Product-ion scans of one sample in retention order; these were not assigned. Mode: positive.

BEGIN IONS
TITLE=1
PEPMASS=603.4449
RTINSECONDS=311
603.443 100
601.425 6
601.190 4
600.651 4
600.418 9
578.294 4
485.714 3
436.200 7
416.139 6
413.158 5
379.263 4
344.874 4
214.983 3
213.157 3
192.074 3
83.081 5
81.069 5
80.938 4
END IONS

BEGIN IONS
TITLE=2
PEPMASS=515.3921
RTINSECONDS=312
515.389 100
513.405 4
513.363 3
513.254 3
501.305 4
499.801 4
459.294 3
434.718 4
338.095 3
313.270 4
283.285 3
219.003 3
217.138 3
196.074 3
194.128 4
167.111 3
134.066 3
109.098 3
END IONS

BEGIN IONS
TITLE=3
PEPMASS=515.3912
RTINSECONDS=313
515.390 100
513.384 7
513.341 5
512.413 4
512.372 4
496.344 4
496.148 5
485.113 5
469.172 4
459.325 4
325.287 4
313.277 4
312.253 5
281.135 4
243.178 4
196.106 4
123.042 6
101.053 4
END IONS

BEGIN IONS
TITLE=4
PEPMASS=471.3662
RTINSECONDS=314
471.365 100
469.350 10
456.339 4
455.338 8
454.347 6
438.354 7
437.346 12
437.270 4
417.226 6
373.285 4
274.159 4
256.107 4
251.171 5
224.171 4
197.156 5
191.106 5
175.107 5
151.155 4
END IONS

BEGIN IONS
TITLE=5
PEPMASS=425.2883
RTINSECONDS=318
425.288 100
423.323 2
423.278 2
392.289 2
391.322 2
390.148 3
381.315 7
372.185 2
366.134 2
365.134 2
339.293 2
283.251 3
265.238 4
254.198 3
247.167 2
227.144 3
199.135 2
149.131 2
END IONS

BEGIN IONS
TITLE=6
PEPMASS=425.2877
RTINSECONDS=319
425.287 100
423.293 16
423.187 5
371.282 4
367.335 5
338.097 5
309.137 4
301.100 7
278.223 5
241.137 8
231.208 4
219.139 5
181.168 6
180.986 16
169.023 5
151.105 5
135.106 5
121.097 5
END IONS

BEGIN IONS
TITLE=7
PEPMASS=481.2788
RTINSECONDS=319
481.279 100
479.342 12
479.220 6
478.316 5
463.366 6
462.368 7
444.352 11
443.349 15
426.344 5
425.344 7
421.244 5
415.341 5
304.204 5
295.208 5
277.287 5
171.077 5
169.101 5
133.077 5
END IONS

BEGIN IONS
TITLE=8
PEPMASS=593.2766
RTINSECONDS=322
593.272 100
591.381 11
539.282 7
536.294 12
523.370 7
465.155 7
368.200 8
321.242 10
317.185 7
296.701 8
281.004 8
279.252 8
277.216 13
273.220 8
235.173 10
228.978 7
161.131 8
109.100 7
END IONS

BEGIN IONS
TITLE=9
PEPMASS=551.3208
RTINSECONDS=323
551.319 100
549.453 3
549.389 4
549.320 8
539.322 5
521.119 3
496.258 4
477.248 6
464.331 3
453.274 3
422.994 3
361.208 3
349.194 3
337.096 3
323.183 3
214.114 3
141.126 3
141.087 3
END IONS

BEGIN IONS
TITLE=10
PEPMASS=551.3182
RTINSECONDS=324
551.321 100
549.520 3
549.423 3
549.368 4
549.323 4
537.379 3
519.212 3
511.715 3
477.259 3
461.300 3
455.994 3
321.165 3
303.114 3
253.091 3
239.008 3
233.185 3
193.150 3
123.114 4
END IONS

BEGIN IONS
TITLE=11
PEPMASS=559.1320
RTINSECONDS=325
559.128 100
557.389 4
557.342 3
557.287 4
479.377 6
474.028 4
407.215 3
378.218 3
373.100 5
371.113 5
359.215 4
327.835 4
307.244 4
301.121 4
299.063 4
217.026 4
189.118 5
183.027 5
END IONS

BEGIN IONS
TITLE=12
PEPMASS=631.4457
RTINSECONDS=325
631.445 100
629.500 7
629.451 13
629.322 5
628.466 8
585.017 6
467.314 6
437.267 5
428.357 5
371.224 5
361.084 6
354.973 5
341.247 5
320.238 5
282.232 5
273.186 5
127.112 6
115.063 5
END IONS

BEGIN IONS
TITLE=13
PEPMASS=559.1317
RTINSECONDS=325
559.133 100
557.464 1
516.211 1
468.336 1
438.130 1
375.114 2
374.102 2
373.112 1
372.102 2
371.099 2
279.126 2
268.998 1
262.923 1
231.074 2
229.142 1
229.119 1
224.062 2
175.132 1
END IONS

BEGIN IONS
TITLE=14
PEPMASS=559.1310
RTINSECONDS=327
559.133 100
557.408 12
557.263 7
548.660 6
537.962 6
520.312 6
519.305 8
502.249 9
493.261 8
373.100 9
370.028 6
357.060 14
356.080 7
313.273 8
301.213 9
197.074 7
126.058 6
89.056 7
END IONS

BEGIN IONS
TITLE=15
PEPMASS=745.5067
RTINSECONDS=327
745.505 100
743.541 4
742.981 7
742.757 4
741.497 5
623.332 4
536.342 7
526.341 4
455.974 4
424.378 4
378.927 5
339.297 4
307.053 4
265.081 5
244.150 5
179.104 4
152.107 4
99.040 4
END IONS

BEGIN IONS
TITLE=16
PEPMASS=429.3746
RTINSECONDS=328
429.378 100
412.372 9
411.363 26
411.317 12
409.348 8
405.191 10
394.358 11
393.357 14
346.273 9
327.268 11
311.003 9
244.177 10
243.169 8
219.217 9
214.976 9
214.139 12
203.181 10
189.164 9
END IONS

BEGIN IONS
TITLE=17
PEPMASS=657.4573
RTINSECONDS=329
657.456 100
654.481 3
650.310 4
619.443 3
581.321 4
524.846 3
519.305 3
489.297 5
482.355 4
466.399 4
433.671 3
418.797 3
367.750 3
301.224 3
295.123 3
269.996 4
267.172 4
225.144 5
END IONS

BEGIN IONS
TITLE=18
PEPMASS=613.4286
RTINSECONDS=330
613.428 100
611.914 4
611.475 5
611.401 8
610.441 4
610.395 3
595.492 3
551.240 3
501.276 3
498.272 4
471.339 3
415.202 3
403.278 3
323.223 4
319.229 3
313.273 3
193.123 4
97.100 3
END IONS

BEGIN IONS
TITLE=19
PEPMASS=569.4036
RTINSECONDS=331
569.400 100
567.378 5
567.268 5
566.599 7
552.400 5
526.269 5
487.152 5
426.003 5
421.286 5
409.343 8
365.347 6
313.126 5
302.861 6
288.152 6
282.280 10
272.881 6
204.190 6
109.097 6
END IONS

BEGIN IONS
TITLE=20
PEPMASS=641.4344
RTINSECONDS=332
641.433 100
639.502 7
639.421 9
639.381 8
638.611 8
638.480 7
573.043 8
485.399 8
483.373 9
465.295 7
330.104 8
328.212 9
311.293 8
265.184 6
256.054 6
234.088 6
175.102 7
157.109 6
END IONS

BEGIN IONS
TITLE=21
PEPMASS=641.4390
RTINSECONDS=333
641.438 100
639.486 17
639.350 8
638.609 11
638.508 7
602.502 6
465.377 6
441.193 8
425.300 7
344.287 8
325.115 6
239.086 7
225.227 6
217.108 8
195.160 6
186.117 9
137.003 9
108.084 7
END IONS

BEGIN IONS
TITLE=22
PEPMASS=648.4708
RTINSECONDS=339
645.477 8
338.110 18
337.106 100
291.217 10
282.142 6
253.842 8
235.184 6
231.163 6
215.142 7
204.148 8
195.149 7
176.968 6
175.130 14
166.126 11
146.111 9
137.105 8
117.089 27
108.081 8
END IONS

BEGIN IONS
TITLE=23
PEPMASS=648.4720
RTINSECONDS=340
645.485 7
645.431 10
645.369 7
630.462 7
603.459 7
476.312 8
337.106 100
337.051 7
262.188 8
233.174 33
204.154 10
195.808 7
176.155 8
176.136 12
175.132 29
115.075 6
108.084 14
83.083 9
END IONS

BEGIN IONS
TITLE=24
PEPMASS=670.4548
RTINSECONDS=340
670.454 100
668.453 17
668.124 22
667.784 16
667.676 11
667.582 11
667.460 41
628.289 10
550.649 10
505.333 13
501.006 8
383.207 14
371.776 11
330.910 10
312.289 8
293.207 8
193.121 9
108.081 9
END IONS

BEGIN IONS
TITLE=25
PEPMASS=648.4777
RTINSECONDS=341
583.433 7
516.262 7
367.270 16
338.115 8
337.105 100
291.213 12
245.068 7
233.174 18
204.156 13
176.787 6
175.131 12
166.125 20
137.104 24
130.092 7
117.086 35
115.073 8
108.080 36
99.076 10
END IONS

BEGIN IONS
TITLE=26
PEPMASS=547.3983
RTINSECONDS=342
547.393 74
544.414 29
526.912 33
494.007 43
474.243 28
419.922 41
419.316 34
368.793 35
337.110 26
319.229 48
282.173 28
282.145 60
221.122 40
207.100 100
205.143 26
195.101 27
167.071 38
162.906 27
END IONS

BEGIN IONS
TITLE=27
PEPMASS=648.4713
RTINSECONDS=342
645.362 9
619.235 9
509.461 9
367.260 10
347.231 11
338.107 29
337.241 11
337.103 100
233.176 12
216.163 11
204.150 14
195.803 10
175.131 36
137.104 19
117.087 38
108.082 15
99.076 20
97.060 9
END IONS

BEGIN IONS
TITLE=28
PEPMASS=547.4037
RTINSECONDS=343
541.288 28
529.347 38
471.824 30
437.320 28
432.316 46
411.389 38
407.342 53
396.377 32
379.262 36
337.233 43
307.944 34
298.354 38
282.146 47
248.121 30
207.097 100
193.018 45
151.075 39
95.083 30
END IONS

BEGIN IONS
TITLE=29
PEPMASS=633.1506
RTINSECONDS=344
633.150 100
375.096 2
374.092 2
373.094 6
372.098 5
371.101 5
358.057 2
357.065 9
356.079 3
355.082 3
301.053 2
299.073 4
295.247 2
227.022 2
226.051 3
225.064 4
224.064 3
223.060 6
END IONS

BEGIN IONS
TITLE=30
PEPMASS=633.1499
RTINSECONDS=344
633.151 100
631.502 3
629.513 3
566.080 3
447.121 7
431.074 3
373.103 10
372.103 4
371.104 7
357.065 3
356.067 4
355.073 4
298.075 3
297.082 4
285.010 4
225.053 4
224.064 4
190.904 3
END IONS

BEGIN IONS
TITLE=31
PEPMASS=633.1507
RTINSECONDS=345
633.148 100
631.595 9
631.454 11
631.390 6
630.462 13
629.456 10
446.122 6
376.084 9
374.110 10
373.090 9
358.067 8
337.110 6
310.108 6
301.041 6
233.168 6
224.057 7
174.787 6
87.039 8
END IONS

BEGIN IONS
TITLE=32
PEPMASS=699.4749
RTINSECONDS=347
699.476 100
697.553 5
697.471 4
697.413 4
695.555 4
689.190 5
623.073 4
530.182 4
442.382 5
435.331 4
416.251 5
415.242 4
386.289 4
331.220 5
234.182 4
233.179 7
173.119 4
166.124 5
END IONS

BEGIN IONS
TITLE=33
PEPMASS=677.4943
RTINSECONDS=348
677.496 11
675.464 10
475.192 11
425.312 18
416.368 10
367.273 10
366.143 36
365.136 100
338.099 16
337.105 39
291.215 20
273.201 12
262.197 35
233.176 62
204.151 28
195.138 17
175.134 25
117.088 14
END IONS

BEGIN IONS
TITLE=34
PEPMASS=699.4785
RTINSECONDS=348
699.471 100
697.498 9
696.523 8
695.564 9
617.387 7
491.658 8
460.303 7
372.101 8
364.126 10
356.679 7
349.141 7
337.106 13
331.038 7
304.974 7
273.194 7
215.149 9
206.140 7
186.122 7
END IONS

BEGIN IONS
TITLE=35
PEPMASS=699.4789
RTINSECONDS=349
699.479 100
696.559 9
656.012 6
621.411 6
621.035 7
521.309 6
462.732 8
448.306 7
385.276 7
385.234 10
365.140 6
349.184 6
338.104 8
337.097 11
311.710 7
305.229 6
227.129 7
117.088 6
END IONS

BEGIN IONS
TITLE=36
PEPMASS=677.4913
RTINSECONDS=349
675.561 11
674.499 14
366.142 15
365.136 100
365.104 11
360.873 12
337.105 65
291.223 15
289.203 11
233.175 27
204.153 18
195.152 15
175.127 26
166.127 20
137.104 28
117.086 50
115.072 15
99.076 14
END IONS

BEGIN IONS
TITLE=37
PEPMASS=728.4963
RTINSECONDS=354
728.495 80
725.998 8
725.872 8
686.450 9
514.853 9
447.289 9
426.810 10
389.250 8
338.107 40
337.106 100
291.216 10
233.170 8
215.154 11
214.145 10
197.113 9
196.156 9
195.147 12
157.108 15
END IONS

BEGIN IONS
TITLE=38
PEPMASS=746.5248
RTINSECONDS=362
744.961 20
744.848 100
679.453 49
523.246 21
440.905 26
388.307 17
349.205 20
331.734 27
330.221 17
292.204 17
273.190 23
233.166 24
211.130 17
196.978 17
195.150 21
175.130 22
137.106 19
117.090 66
END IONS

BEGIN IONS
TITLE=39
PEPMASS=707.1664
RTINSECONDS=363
707.170 100
705.462 4
705.038 4
667.992 4
522.134 4
374.090 4
373.101 6
372.101 5
365.134 5
361.027 7
359.028 5
358.067 6
357.076 11
356.072 10
355.072 8
338.236 4
299.053 8
297.070 9
END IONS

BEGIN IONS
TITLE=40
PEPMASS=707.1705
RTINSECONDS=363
707.169 100
449.112 2
448.130 3
447.119 3
446.110 5
445.115 5
431.090 5
373.096 6
372.100 3
371.099 8
357.069 3
356.076 4
355.070 3
300.061 3
299.082 2
299.057 3
297.088 3
223.066 6
END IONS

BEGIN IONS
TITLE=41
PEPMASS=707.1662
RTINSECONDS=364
707.170 100
447.122 14
446.125 7
445.113 7
432.093 7
374.095 9
373.099 15
371.097 10
365.135 21
361.030 7
357.063 11
356.067 8
355.076 9
301.055 8
300.066 6
225.048 7
223.067 9
117.090 6
END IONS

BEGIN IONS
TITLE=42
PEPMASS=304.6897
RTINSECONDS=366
298.911 50
293.684 84
293.190 53
293.144 42
288.241 39
280.902 80
271.167 67
263.133 42
254.926 52
237.891 39
174.074 41
173.973 73
171.116 44
158.960 44
156.007 41
150.957 41
139.986 100
95.082 64
END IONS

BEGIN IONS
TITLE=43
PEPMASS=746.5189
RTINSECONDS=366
744.838 100
743.500 20
742.983 24
742.483 29
621.419 21
476.340 20
425.319 26
349.265 26
331.230 24
253.190 23
248.042 26
244.168 31
215.141 30
204.155 29
175.132 61
117.088 32
99.074 30
87.039 27
END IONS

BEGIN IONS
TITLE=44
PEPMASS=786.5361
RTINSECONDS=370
786.538 100
783.562 23
752.385 15
690.044 18
529.068 15
523.253 14
488.306 14
440.182 14
365.132 14
273.186 14
260.229 17
233.039 18
206.145 15
200.142 15
192.899 17
185.137 16
175.195 16
174.094 18
END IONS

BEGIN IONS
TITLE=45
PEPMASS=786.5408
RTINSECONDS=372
786.543 100
784.588 8
717.992 5
687.127 6
679.567 5
669.441 5
512.215 5
507.245 5
495.452 6
447.225 4
421.358 7
395.870 7
374.245 5
366.120 4
337.088 4
271.093 5
254.124 5
223.021 5
END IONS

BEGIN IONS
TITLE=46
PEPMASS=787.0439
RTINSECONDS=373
787.037 100
785.527 89
784.597 8
784.073 14
783.349 7
747.543 7
732.478 9
505.341 8
442.242 8
440.783 7
365.135 16
360.945 7
338.221 8
301.152 11
215.143 10
157.118 8
157.096 9
117.088 7
END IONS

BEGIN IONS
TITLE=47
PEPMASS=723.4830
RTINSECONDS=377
686.452 12
685.441 39
664.457 67
663.459 100
608.387 26
607.389 56
552.353 15
552.295 9
551.327 28
495.269 33
439.214 17
337.102 13
291.220 32
177.114 10
175.133 46
117.089 20
108.085 23
101.089 15
END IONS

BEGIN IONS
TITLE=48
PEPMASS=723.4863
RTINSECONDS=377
686.423 6
685.435 26
665.451 9
664.458 52
663.454 100
608.399 17
607.389 28
553.338 4
552.335 15
551.333 33
550.299 5
496.269 12
495.267 9
439.201 7
383.135 8
175.130 17
117.085 5
108.084 9
END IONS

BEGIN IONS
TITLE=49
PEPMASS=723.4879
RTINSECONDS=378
686.439 10
685.433 18
665.460 13
664.457 54
663.453 100
609.404 6
608.437 5
608.397 9
607.395 44
552.329 13
551.331 25
496.269 12
495.267 33
439.205 16
383.139 10
157.122 5
137.103 5
117.089 5
END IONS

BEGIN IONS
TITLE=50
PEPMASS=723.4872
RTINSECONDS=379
687.438 3
686.436 7
685.433 20
665.458 11
664.456 39
663.452 100
608.396 14
607.390 36
553.333 4
552.332 10
551.328 26
497.279 4
496.277 3
496.250 3
495.267 19
383.142 4
233.177 3
137.104 3
END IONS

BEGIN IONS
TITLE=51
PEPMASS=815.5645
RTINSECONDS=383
815.562 100
813.656 12
813.572 10
813.069 8
716.336 5
686.440 5
663.454 9
588.120 8
409.263 7
337.097 6
309.287 5
244.834 4
234.894 5
191.132 7
161.085 6
155.121 4
117.008 5
115.075 7
END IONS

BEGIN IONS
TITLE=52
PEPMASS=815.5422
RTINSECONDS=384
813.642 91
813.572 53
813.075 55
808.766 70
791.088 53
786.529 55
735.179 53
663.452 100
506.069 55
429.091 96
368.845 62
367.147 62
359.031 85
355.068 57
325.228 60
299.057 55
153.138 66
118.092 51
END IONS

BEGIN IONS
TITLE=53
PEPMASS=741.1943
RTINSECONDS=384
504.110 29
503.108 65
431.085 23
430.088 29
429.090 37
416.040 15
415.036 20
360.025 13
359.031 33
355.070 22
301.061 14
300.064 30
299.061 100
281.050 12
239.093 23
225.042 13
167.052 15
149.041 18
END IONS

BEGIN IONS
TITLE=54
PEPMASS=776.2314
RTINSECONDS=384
447.111 24
446.131 21
445.118 49
431.086 24
429.105 19
373.103 17
372.102 50
371.104 100
359.026 36
357.066 32
356.074 41
355.069 78
299.062 58
297.084 24
285.006 33
281.052 27
225.047 18
223.066 21
END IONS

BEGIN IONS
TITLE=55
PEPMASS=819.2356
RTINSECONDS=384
816.558 17
816.065 63
815.558 100
504.119 18
503.099 25
446.121 22
445.128 30
429.090 45
415.041 17
373.106 29
372.102 37
371.101 85
359.026 31
355.073 51
299.062 47
239.095 29
223.061 18
149.040 17
END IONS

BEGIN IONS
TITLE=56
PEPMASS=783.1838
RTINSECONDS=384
783.181 65
781.186 100
663.449 9
551.326 6
505.122 4
447.131 5
432.080 6
374.086 4
371.102 12
357.051 6
298.082 6
225.057 6
223.063 7
211.025 4
207.034 5
175.131 5
124.082 8
97.061 4
END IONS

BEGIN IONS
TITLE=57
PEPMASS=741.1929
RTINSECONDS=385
505.105 18
504.107 27
503.107 72
431.092 16
430.092 22
429.092 40
416.038 13
415.038 27
359.030 25
356.066 14
355.068 31
301.060 14
300.062 30
299.061 100
281.050 14
239.095 37
225.043 15
167.054 13
END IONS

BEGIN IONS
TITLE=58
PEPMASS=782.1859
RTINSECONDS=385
782.183 100
780.365 9
663.448 19
522.144 9
495.253 8
448.132 10
446.111 19
431.085 17
374.119 8
373.096 23
371.105 27
357.067 9
356.071 8
355.069 15
347.961 10
297.079 12
268.997 10
224.069 9
END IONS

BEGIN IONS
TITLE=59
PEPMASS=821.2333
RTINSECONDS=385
504.102 23
503.107 23
445.125 50
430.087 36
429.085 37
373.093 28
372.102 33
371.101 100
360.034 24
359.029 49
356.070 29
355.071 50
300.060 27
299.061 52
297.079 23
285.014 25
225.040 29
223.063 32
END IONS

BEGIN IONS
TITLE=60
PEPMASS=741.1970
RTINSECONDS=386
505.105 17
504.107 27
503.107 57
432.085 10
430.095 19
429.090 31
415.032 33
361.025 10
360.027 14
359.027 25
356.073 11
355.064 10
300.064 21
299.061 100
281.048 19
239.097 36
225.044 10
149.043 11
END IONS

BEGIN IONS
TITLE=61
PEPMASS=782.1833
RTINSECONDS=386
782.185 100
664.456 13
533.976 15
448.111 17
446.125 15
373.098 36
358.072 17
357.075 28
299.063 20
291.718 15
286.009 16
266.005 16
226.056 14
225.044 14
223.075 14
137.108 17
125.075 12
124.085 37
END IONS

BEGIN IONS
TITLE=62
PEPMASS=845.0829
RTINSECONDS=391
845.078 100
843.572 17
842.594 8
821.439 10
809.365 9
762.537 9
564.201 12
550.498 8
521.443 9
407.306 8
370.991 9
337.105 13
315.146 9
283.691 12
258.162 12
225.071 8
217.108 8
186.120 8
END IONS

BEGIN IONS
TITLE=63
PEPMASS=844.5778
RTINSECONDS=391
844.582 100
842.590 8
842.512 7
841.808 6
841.108 6
833.604 6
799.335 5
756.984 6
740.549 7
737.496 5
577.029 8
563.384 12
513.475 5
352.258 7
337.247 6
257.090 7
221.067 6
137.102 7
END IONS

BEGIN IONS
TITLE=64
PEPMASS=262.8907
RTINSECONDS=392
261.131 100
252.921 2
251.905 3
245.879 2
234.888 4
233.902 3
222.098 2
189.054 3
END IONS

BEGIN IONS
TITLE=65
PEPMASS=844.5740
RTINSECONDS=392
844.585 100
842.593 12
842.274 7
841.505 7
841.081 10
840.700 7
790.194 10
737.506 8
621.368 8
573.485 7
425.364 8
388.272 10
363.939 8
349.031 8
331.194 7
285.033 8
216.146 8
99.080 9
END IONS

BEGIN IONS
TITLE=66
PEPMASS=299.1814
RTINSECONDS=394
297.184 68
284.917 57
260.898 49
258.961 100
253.177 46
246.018 51
239.155 51
235.014 70
171.121 51
127.071 70
END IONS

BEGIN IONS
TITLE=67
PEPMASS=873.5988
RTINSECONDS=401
873.603 100
871.640 10
866.203 8
854.620 8
851.889 8
851.202 11
812.210 10
811.976 8
805.794 7
635.468 7
561.372 8
524.473 9
389.237 8
302.706 11
263.234 10
244.174 12
175.133 9
115.961 9
END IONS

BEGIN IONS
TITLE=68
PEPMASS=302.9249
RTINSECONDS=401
301.189 46
301.160 93
298.907 89
280.901 100
268.903 46
262.888 69
260.064 41
252.896 63
251.908 43
237.974 65
237.917 39
237.888 48
236.882 43
234.905 57
219.890 65
215.125 44
204.887 43
175.012 44
END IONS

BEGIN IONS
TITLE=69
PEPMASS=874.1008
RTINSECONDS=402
874.106 100
872.582 26
872.148 13
872.095 7
871.620 8
871.149 12
686.072 6
671.500 9
565.432 8
564.363 7
558.741 6
534.374 7
513.668 8
355.076 11
331.235 7
235.158 7
175.133 8
157.100 8
END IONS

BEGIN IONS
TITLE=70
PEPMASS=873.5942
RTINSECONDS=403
873.602 100
871.161 9
852.022 11
796.495 7
711.044 7
701.010 10
679.383 7
676.917 8
505.331 12
504.336 9
466.784 7
465.334 9
420.807 7
390.251 7
157.101 7
133.968 8
115.083 7
87.043 7
END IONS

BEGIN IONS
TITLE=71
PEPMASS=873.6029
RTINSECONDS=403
873.602 100
872.080 6
866.997 9
866.655 6
838.838 9
835.952 6
834.984 13
811.810 8
707.820 6
701.049 7
626.162 7
612.967 6
395.183 7
379.743 6
307.221 8
250.028 6
247.973 8
155.142 7
END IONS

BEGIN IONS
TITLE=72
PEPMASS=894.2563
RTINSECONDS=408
577.123 21
503.110 17
447.121 22
446.124 33
445.121 51
429.092 37
373.094 24
372.101 25
371.101 68
359.032 18
357.067 52
356.068 36
355.070 100
300.064 16
299.065 27
297.081 22
225.040 19
223.065 34
END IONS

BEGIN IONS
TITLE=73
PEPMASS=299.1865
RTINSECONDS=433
299.184 100
275.922 6
275.046 7
265.000 6
264.906 6
261.894 6
255.175 9
251.913 7
239.151 12
232.905 14
230.064 7
190.112 6
171.965 8
123.076 8
116.967 7
89.038 8
END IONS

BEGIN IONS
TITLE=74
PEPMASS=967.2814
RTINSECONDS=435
952.285 11
889.227 14
504.108 14
445.122 56
431.079 13
430.089 28
429.083 66
415.038 11
372.102 23
371.105 100
359.026 22
356.076 30
355.071 59
341.022 11
299.060 16
268.005 12
239.091 27
223.061 24
END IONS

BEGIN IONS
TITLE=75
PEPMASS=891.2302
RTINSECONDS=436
503.109 22
430.086 43
429.088 91
361.026 12
359.027 24
357.077 25
356.073 21
355.070 100
341.023 13
303.027 11
301.063 12
299.065 32
295.100 19
240.094 19
239.091 22
225.043 12
167.053 14
149.048 17
END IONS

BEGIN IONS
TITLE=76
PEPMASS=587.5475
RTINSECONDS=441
587.553 100
586.042 40
585.084 9
584.533 6
583.904 6
558.026 32
552.071 5
506.941 6
443.768 5
416.751 5
414.925 6
349.188 6
311.970 6
307.113 5
299.108 5
240.030 6
204.994 5
115.069 7
END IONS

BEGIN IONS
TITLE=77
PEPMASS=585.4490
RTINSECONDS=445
585.450 100
582.223 6
570.444 6
564.778 6
558.013 15
475.985 7
473.985 8
464.710 6
393.969 7
360.164 6
351.987 7
331.948 7
329.960 6
307.977 7
242.135 6
230.976 7
198.183 8
115.977 6
END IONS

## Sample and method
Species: Homo sapiens
MS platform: maXis
Clinical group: healthy
Material: feces
Title: DrugMetabolism
